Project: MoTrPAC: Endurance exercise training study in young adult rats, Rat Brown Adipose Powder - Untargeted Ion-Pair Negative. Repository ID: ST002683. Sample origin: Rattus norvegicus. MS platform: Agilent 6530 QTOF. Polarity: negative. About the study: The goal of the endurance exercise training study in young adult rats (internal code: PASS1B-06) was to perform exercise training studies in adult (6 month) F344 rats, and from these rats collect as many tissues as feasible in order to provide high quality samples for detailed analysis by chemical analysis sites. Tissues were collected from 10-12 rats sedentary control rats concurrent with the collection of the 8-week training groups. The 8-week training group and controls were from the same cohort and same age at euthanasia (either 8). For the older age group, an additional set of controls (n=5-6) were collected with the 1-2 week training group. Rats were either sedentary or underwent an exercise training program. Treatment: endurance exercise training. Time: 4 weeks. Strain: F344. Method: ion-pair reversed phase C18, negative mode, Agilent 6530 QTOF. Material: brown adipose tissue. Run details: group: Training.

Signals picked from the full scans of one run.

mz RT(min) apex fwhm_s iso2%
545.002 0.18 2.3e3 10 -
716.919 0.22 2.0e3 11 -
478.976 0.30 2.0e3 24 -
119.036 0.33 2.9e3 8 -
87.047 0.33 2.5e3 7 -
103.042 0.33 2.1e3 4 -
634.885 0.42 2.2e3 7 -
594.937 0.43 2.1e3 20 -
622.973 0.47 2.6e3 36 -
616.921 0.50 2.8e3 8 -
494.935 0.53 2.7e3 33 -
616.928 0.57 3.2e3 27 -
618.920 0.57 2.6e3 47 -
552.890 0.57 2.4e3 5 -
656.952 0.58 2.2e3 30 -
536.917 0.60 2.2e3 38 -
370.921 0.62 2.1e3 7 -
610.907 0.67 2.4e3 39 -
662.987 0.67 2.3e3 19 -
638.969 0.68 2.8e3 35 -
358.964 0.75 2.3e3 33 -
604.972 0.75 2.1e3 36 -
202.988 0.80 2.6e3 14 -
492.949 0.82 2.6e3 31 -
552.889 0.83 2.7e3 18 -
658.938 0.85 2.1e3 17 -
512.931 0.92 2.5e3 18 -
216.854 0.92 2.0e3 12 -
370.917 0.93 2.3e3 23 -
1079.942 0.95 5.3e3 3 -
119.036 0.95 3.7e3 4 -
132.924 0.95 2.2e3 12 -
146.966 0.98 2.9e3 4 -
587.001 1.00 8.3e3 6 -
504.993 1.00 7.0e3 5 -
1196.958 1.03 4.9e3 9 -
609.013 1.03 4.1e3 6 -
669.007 1.03 2.7e3 10 -
733.032 1.05 8.3e3 6 -
464.024 1.05 6.8e3 4 -
922.970 1.05 6.8e3 4 -
1100.954 1.05 6.6e3 6 -
602.973 1.05 6.0e3 10 -
824.989 1.05 5.7e3 4 -
563.001 1.05 4.5e3 4 -
496.971 1.05 4.1e3 7 -
856.940 1.05 3.9e3 10 -
202.033 1.05 3.8e3 4 -
592.952 1.05 3.2e3 5 -
1045.957 1.05 2.6e3 6 -
1022.956 1.05 2.5e3 5 -
1021.955 1.05 2.3e3 7 -
1018.950 1.07 8.7e3 5 -
494.973 1.07 8.0e3 6 -
936.947 1.07 7.4e3 6 56
674.958 1.07 7.1e3 5 -
854.942 1.07 6.4e3 6 -
224.030 1.07 5.9e3 7 -
1116.937 1.07 5.1e3 7 -
1034.937 1.07 5.0e3 7 -
143.026 1.07 5.0e3 7 -
952.926 1.07 4.1e3 4 -
774.937 1.07 3.0e3 6 -
798.932 1.08 8.0e3 7 -
782.958 1.08 7.9e3 9 -
1016.914 1.08 6.1e3 5 -
1089.938 1.08 6.1e3 8 -
1081.950 1.08 6.0e3 7 -
1171.938 1.08 6.0e3 7 -
1147.920 1.08 5.7e3 7 -
991.953 1.08 5.7e3 7 -
1130.940 1.08 5.4e3 7 74
814.908 1.08 5.1e3 6 -
772.937 1.08 4.3e3 7 -
685.057 1.08 3.7e3 6 -
1036.927 1.08 3.1e3 5 -
849.066 1.08 3.0e3 4 -
1131.444 1.08 2.9e3 6 -
732.900 1.08 2.8e3 7 -
383.016 1.08 2.7e3 4 -
489.099 1.08 2.5e3 5 -
947.042 1.08 2.5e3 5 -
1008.434 1.08 2.4e3 4 -
548.915 1.10 8.8e3 5 -
1008.864 1.10 8.2e3 4 -
700.952 1.10 8.2e3 10 -
1186.855 1.10 8.1e3 5 -
1090.930 1.10 7.8e3 4 -
828.879 1.10 7.6e3 5 -
1007.933 1.10 6.7e3 5 -
646.896 1.10 6.5e3 5 -
1196.902 1.10 6.5e3 4 -
254.975 1.10 6.5e3 7 -
452.934 1.10 6.2e3 5 -
1097.931 1.10 6.1e3 5 -
994.893 1.10 6.0e3 4 -
1048.935 1.10 5.9e3 6 68
618.947 1.10 5.8e3 11 -
1104.850 1.10 5.7e3 4 -
716.928 1.10 5.6e3 7 -
354.954 1.10 5.5e3 6 -
946.968 1.10 5.1e3 7 -
1076.900 1.10 5.0e3 7 -
1179.934 1.10 4.9e3 7 -
1032.958 1.10 4.9e3 9 -
924.863 1.10 4.8e3 4 -
1114.893 1.10 4.7e3 6 -
999.948 1.10 4.6e3 5 -
550.914 1.10 4.5e3 5 -
1139.432 1.10 4.3e3 4 -
1015.923 1.10 4.2e3 4 -
1174.883 1.10 4.2e3 6 -
1064.919 1.10 4.0e3 5 -
865.041 1.10 4.0e3 6 -
1172.446 1.10 3.9e3 5 -
1091.439 1.10 3.9e3 5 -
1082.454 1.10 3.5e3 6 -
648.893 1.10 3.2e3 4 -
587.079 1.10 3.1e3 5 -
634.920 1.10 3.1e3 8 -
881.016 1.10 2.9e3 4 -
1032.882 1.10 2.8e3 5 -
603.052 1.10 2.8e3 5 -
227.108 1.12 4.4e3 7 -
767.062 1.12 3.6e3 6 -
1083.957 1.12 3.3e3 4 -
1041.449 1.12 3.3e3 5 -
963.015 1.12 3.0e3 6 -
505.073 1.12 2.9e3 5 -
701.032 1.12 2.9e3 6 -
1123.456 1.12 2.9e3 6 -
1045.023 1.12 2.5e3 5 -
847.988 1.13 6.4e3 10 -
1164.456 1.13 3.1e3 7 -
836.918 1.15 6.1e3 5 -
1107.648 1.20 4.8e3 5 -
284.100 1.22 3.1e3 3 -
161.047 1.22 2.9e3 6 -
74.026 1.22 2.2e3 3 -
471.151 1.23 8.8e3 3 -
331.128 1.23 8.7e3 4 -
325.125 1.23 8.4e3 6 -
361.138 1.23 7.4e3 4 -
375.154 1.23 7.0e3 4 -
345.144 1.23 6.3e3 3 -
268.104 1.23 4.3e3 4 -
150.079 1.23 3.3e3 4 -
127.052 1.23 2.1e3 5 -
1125.244 1.25 5.3e3 4 -
111.947 1.27 9.5e3 6 -
971.210 1.27 9.3e3 4 -
1096.223 1.27 8.0e3 4 -
339.063 1.27 7.0e3 7 -
991.173 1.27 6.2e3 4 -
966.136 1.27 6.1e3 4 -
508.123 1.27 5.7e3 4 -
1140.267 1.27 5.1e3 5 -
841.120 1.27 4.9e3 4 -
771.064 1.27 3.4e3 3 -
973.208 1.27 2.7e3 4 -
394.103 1.27 2.2e3 9 -
653.123 1.27 2.1e3 4 -
646.047 1.27 2.0e3 4 -
616.130 1.28 7.3e3 4 -
466.125 1.30 6.7e3 5 -
521.034 1.30 3.7e3 6 -
89.025 1.30 3.4e3 6 -
304.071 1.30 3.3e3 8 -
643.249 1.32 9.0e3 4 -
768.263 1.32 8.1e3 4 -
898.317 1.32 7.0e3 3 -
286.061 1.32 6.6e3 5 -
271.004 1.32 6.4e3 9 -
767.245 1.32 5.4e3 4 -
278.982 1.32 3.5e3 3 -
174.090 1.32 2.6e3 6 -
298.114 1.32 2.5e3 7 -
708.223 1.33 8.9e3 6 -
118.051 1.33 7.5e3 8 -
426.131 1.33 6.7e3 4 -
396.119 1.33 5.8e3 5 -
1045.010 1.33 5.7e3 4 -
277.059 1.33 5.1e3 5 -
454.135 1.33 5.0e3 5 -
398.120 1.33 4.4e3 5 -
166.029 1.33 3.7e3 3 -
386.147 1.33 3.5e3 3 -
773.300 1.33 3.0e3 4 -
833.241 1.33 2.7e3 4 -
669.205 1.33 2.5e3 4 -
283.114 1.35 4.1e3 4 -
119.036 1.35 3.0e3 8 -
309.102 1.35 2.6e3 5 -
114.056 1.37 8.1e3 4 -
431.198 1.37 4.8e3 4 -
173.094 1.38 9.6e3 4 -
98.008 1.38 7.1e3 4 -
223.083 1.38 2.5e3 4 -
169.009 1.38 2.1e3 4 -
341.108 1.38 2.0e3 4 -
103.041 1.40 3.6e3 6 -
323.078 1.42 8.1e3 5 -
121.089 1.42 6.7e3 8 -
281.032 1.42 6.3e3 5 -
168.044 1.42 5.5e3 15 -
299.138 1.42 5.1e3 5 -
464.098 1.42 5.1e3 5 -
359.158 1.42 4.6e3 4 -
383.099 1.42 4.2e3 3 -
214.181 1.42 4.0e3 10 -
211.002 1.42 3.7e3 5 -
280.141 1.42 3.7e3 4 -
605.117 1.42 3.2e3 5 -
346.058 1.42 3.1e3 11 -
320.075 1.42 3.0e3 8 -
332.039 1.42 2.6e3 4 -
307.074 1.42 2.6e3 5 -
333.121 1.42 2.4e3 5 -
313.012 1.42 2.4e3 11 -
173.010 1.43 9.9e3 11 -
279.074 1.43 9.5e3 10 -
314.029 1.43 6.2e3 7 -
331.119 1.43 5.3e3 7 -
99.010 1.43 5.2e3 9 -
129.020 1.43 5.1e3 8 -
292.034 1.43 4.4e3 12 -
349.092 1.43 3.7e3 7 -
412.118 1.43 3.6e3 7 -
611.144 1.43 3.3e3 10 -
406.150 1.43 2.8e3 5 -
627.099 1.43 2.8e3 15 -
287.008 1.43 2.6e3 18 -
367.101 1.43 2.4e3 5 -
436.058 1.43 2.3e3 11 -
615.085 1.43 2.2e3 7 -
354.108 1.43 2.2e3 6 -
442.075 1.43 2.1e3 12 -
198.075 1.45 7.5e3 11 -
255.133 1.45 5.8e3 9 -
296.135 1.45 5.0e3 10 -
112.988 1.45 4.7e3 10 -
142.999 1.45 4.5e3 12 -
226.084 1.45 4.1e3 5 -
243.064 1.45 3.7e3 8 -
355.060 1.45 3.4e3 11 -
232.013 1.45 2.9e3 11 -
111.009 1.45 2.8e3 8 -
361.079 1.45 2.8e3 11 -
418.137 1.45 2.6e3 8 -
260.150 1.45 2.4e3 7 -
336.136 1.45 2.3e3 8 -
308.098 1.45 2.0e3 7 -
274.061 1.47 8.7e3 9 -
356.065 1.47 5.9e3 9 -
413.123 1.47 3.5e3 10 -
343.163 1.47 3.4e3 4 -
431.094 1.47 2.6e3 9 -
513.098 1.47 2.3e3 6 -
438.069 1.47 2.2e3 9 -
437.062 1.47 2.1e3 10 -
377.042 1.48 2.9e3 12 -
982.992 1.48 2.2e3 25 -
145.014 1.48 2.1e3 11 -
362.081 1.48 2.1e3 10 -
459.051 1.48 2.0e3 7 -
456.040 1.50 2.5e3 11 -
203.092 1.52 2.3e3 7 -
294.030 1.53 2.0e3 13 -
303.013 1.61 9.9e3 11 -
337.956 1.61 3.1e3 17 -
460.003 1.61 2.5e3 9 -
239.938 1.61 2.4e3 9 -
385.015 1.61 2.3e3 12 -
461.001 1.61 2.3e3 10 -
601.020 1.61 2.2e3 6 -
318.984 1.61 2.1e3 5 -
444.032 1.63 5.5e3 8 -
281.031 1.63 4.4e3 9 -
222.015 1.63 4.1e3 21 -
298.002 1.63 3.2e3 16 -
466.014 1.63 2.9e3 9 -
607.033 1.63 2.9e3 8 -
477.974 1.63 2.8e3 38 -
255.953 1.63 2.7e3 16 -
623.001 1.63 2.5e3 8 -
481.984 1.63 2.1e3 7 -
401.986 1.65 4.6e3 15 -
378.999 1.65 4.3e3 9 -
383.098 1.65 2.4e3 7 -
319.984 1.66 6.5e3 14 -
419.959 1.66 3.2e3 9 -
422.965 1.66 2.4e3 10 -
193.023 1.70 2.4e3 8 -
308.966 1.70 2.0e3 12 -
495.945 1.70 2.0e3 11 -
326.001 1.71 3.2e3 30 -
269.010 1.71 2.6e3 7 -
577.947 1.71 2.0e3 15 -
491.019 1.75 1.9e3 9 -
282.053 1.76 2.9e3 6 -
263.985 1.76 2.7e3 9 -
476.057 1.76 2.3e3 11 -
409.015 1.76 2.2e3 4 -
469.030 1.76 2.2e3 24 -
588.004 1.76 2.0e3 11 -
319.077 1.78 7.2e3 7 -
406.009 1.78 5.3e3 10 -
312.051 1.78 3.6e3 11 -
311.047 1.78 3.4e3 10 -
413.037 1.78 2.8e3 6 -
211.002 1.78 2.4e3 12 -
483.085 1.78 2.2e3 6 -
393.050 1.78 2.2e3 10 -
506.007 1.78 2.1e3 7 -
395.063 1.80 4.8e3 7 -
394.053 1.80 4.3e3 10 -
552.043 1.80 3.8e3 10 -
328.108 1.80 3.5e3 10 -
559.069 1.80 3.1e3 9 -
483.990 1.80 3.1e3 18 -
408.006 1.80 3.0e3 11 -
206.010 1.80 3.0e3 22 -
646.000 1.80 3.0e3 11 -
495.038 1.80 2.9e3 6 -
295.041 1.80 2.5e3 8 -
573.017 1.80 2.3e3 8 -
430.024 1.80 2.2e3 10 -
653.024 1.80 2.1e3 7 -
286.105 1.80 2.0e3 10 -
594.029 1.80 2.0e3 14 -
375.135 1.81 5.5e3 8 -
477.066 1.81 5.5e3 8 -
324.006 1.81 5.2e3 9 -
563.997 1.81 4.4e3 9 -
233.022 1.81 4.3e3 8 -
61.989 1.81 4.0e3 45 -
481.992 1.81 3.9e3 19 -
570.014 1.81 3.7e3 10 -
401.081 1.81 3.3e3 5 -
565.994 1.81 3.0e3 11 -
571.023 1.81 2.4e3 4 -
523.977 1.81 2.4e3 10 -
628.026 1.81 2.3e3 16 -
605.981 1.81 2.1e3 11 -
577.038 1.81 2.0e3 11 -
558.061 1.81 2.0e3 9 -
470.040 1.83 6.4e3 11 -
488.012 1.83 4.9e3 10 59
647.992 1.83 2.0e3 17 -
546.024 1.85 3.4e3 11 -
464.019 1.86 4.0e3 16 -
368.153 1.86 2.4e3 15 -
146.966 1.88 3.8e3 30 -
478.985 1.88 2.9e3 14 -
143.992 1.90 4.7e3 27 -
340.995 1.90 3.2e3 21 -
559.970 1.90 2.1e3 7 -
600.956 1.90 2.0e3 7 -
422.998 1.91 5.1e3 18 -
510.939 1.91 3.7e3 9 -
550.891 1.91 2.4e3 23 -
446.001 1.91 2.2e3 19 -
634.888 1.91 2.0e3 8 -
235.979 1.93 2.1e3 28 -
574.952 1.95 4.9e3 20 -
532.925 1.95 3.3e3 17 -
436.947 1.95 2.8e3 16 -
374.929 1.95 2.8e3 18 -
616.918 1.95 2.4e3 6 -
370.915 1.95 2.0e3 11 -
434.951 1.96 4.2e3 20 -
505.000 1.96 3.4e3 19 -
494.940 1.96 2.2e3 32 -
734.926 1.96 2.2e3 18 -
210.922 1.96 2.2e3 21 -
644.984 1.96 2.0e3 16 -
512.935 1.96 2.0e3 11 -
440.970 1.98 2.8e3 11 -
516.954 2.00 5.3e3 19 -
400.980 2.00 4.8e3 21 -
580.984 2.00 3.9e3 17 -
334.975 2.00 3.7e3 16 -
592.937 2.00 3.5e3 17 -
598.957 2.00 3.4e3 18 -
650.930 2.00 2.4e3 24 -
696.984 2.00 2.4e3 13 -
660.947 2.00 2.2e3 16 -
696.920 2.00 2.2e3 14 -
596.956 2.00 2.1e3 12 -
618.925 2.00 2.1e3 7 -
652.926 2.00 2.0e3 24 -
231.979 2.00 2.0e3 20 -
638.974 2.01 6.5e3 17 -
510.934 2.01 5.1e3 17 -
576.940 2.01 3.7e3 19 -
218.006 2.01 3.1e3 18 -
662.985 2.01 2.8e3 13 -
232.870 2.01 2.8e3 16 -
518.950 2.01 2.7e3 18 -
554.983 2.01 2.5e3 8 -
